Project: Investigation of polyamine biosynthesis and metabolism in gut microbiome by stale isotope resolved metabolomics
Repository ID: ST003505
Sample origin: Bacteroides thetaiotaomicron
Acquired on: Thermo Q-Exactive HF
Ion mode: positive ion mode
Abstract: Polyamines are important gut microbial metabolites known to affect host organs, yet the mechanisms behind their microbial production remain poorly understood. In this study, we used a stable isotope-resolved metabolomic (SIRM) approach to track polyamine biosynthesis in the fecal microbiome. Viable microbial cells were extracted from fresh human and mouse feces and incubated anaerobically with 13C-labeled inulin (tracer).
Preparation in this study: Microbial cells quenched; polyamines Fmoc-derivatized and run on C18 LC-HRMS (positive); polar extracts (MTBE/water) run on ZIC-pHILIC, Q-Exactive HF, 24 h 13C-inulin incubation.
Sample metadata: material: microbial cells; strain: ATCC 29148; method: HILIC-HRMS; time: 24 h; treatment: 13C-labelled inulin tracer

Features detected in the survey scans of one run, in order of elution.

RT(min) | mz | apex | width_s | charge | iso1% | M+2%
4.27 | 346.1969 | 6.4e5 | 11 | - | - | -
4.27 | 292.1291 | 6.3e5 | 10 | - | - | -
4.27 | 345.1761 | 5.2e5 | 17 | - | - | -
4.27 | 612.2984 | 3.8e5 | 14 | - | - | -
4.27 | 473.2364 | 3.6e5 | 10 | - | - | -
4.27 | 364.1614 | 3.3e5 | 13 | - | - | -
4.27 | 213.0868 | 2.9e5 | 14 | - | - | -
4.27 | 748.3680 | 2.4e5 | 8 | - | - | -
4.27 | 380.1811 | 2.2e5 | 6 | - | - | -
4.28 | 367.1707 | 3.5e5 | 18 | - | - | -
4.28 | 317.1338 | 2.6e5 | 16 | - | - | -
4.29 | 405.1975 | 3.3e5 | 17 | - | - | -
4.30 | 433.2289 | 3.8e5 | 13 | - | - | -
4.30 | 700.3502 | 3.0e5 | 16 | - | - | -
4.31 | 231.0975 | 1.3e6 | 13 | - | - | -
4.31 | 245.1324 | 4.0e5 | 20 | - | - | -
4.31 | 312.1297 | 3.9e5 | 13 | - | - | -
4.31 | 292.1498 | 2.8e5 | 13 | - | - | -
4.32 | 301.1502 | 9.9e5 | 25 | - | - | -
4.32 | 301.1294 | 8.6e5 | 19 | - | - | -
4.32 | 390.1976 | 6.2e5 | 14 | - | - | -
4.32 | 274.1394 | 6.2e5 | 24 | - | - | -
4.32 | 239.1025 | 5.8e5 | 14 | - | - | -
4.32 | 319.1400 | 5.3e5 | 16 | 1 | 29 | -
4.32 | 219.0974 | 4.8e5 | 19 | - | - | -
4.32 | 272.1238 | 3.5e5 | 17 | - | - | -
4.32 | 358.1969 | 3.4e5 | 17 | - | - | -
4.32 | 185.0975 | 3.2e5 | 12 | - | - | -
4.32 | 225.0981 | 3.2e5 | 19 | - | - | -
4.32 | 499.2145 | 2.8e5 | 12 | - | - | -
4.32 | 417.1975 | 2.4e5 | 15 | - | - | -
4.32 | 120.0657 | 2.4e5 | 20 | - | - | -
4.33 | 283.1286 | 4.3e5 | 13 | - | - | -
4.33 | 302.1337 | 3.1e5 | 15 | - | - | -
4.36 | 445.1925 | 2.9e5 | 15 | - | - | -
4.38 | 441.2338 | 2.8e5 | 17 | - | - | -
4.38 | 113.0348 | 2.6e5 | 13 | - | - | -
4.38 | 469.2036 | 2.3e5 | 14 | - | - | -
4.39 | 191.1025 | 2.7e6 | 20 | - | - | -
4.39 | 230.1023 | 2.3e6 | 16 | 1 | 11 | 7
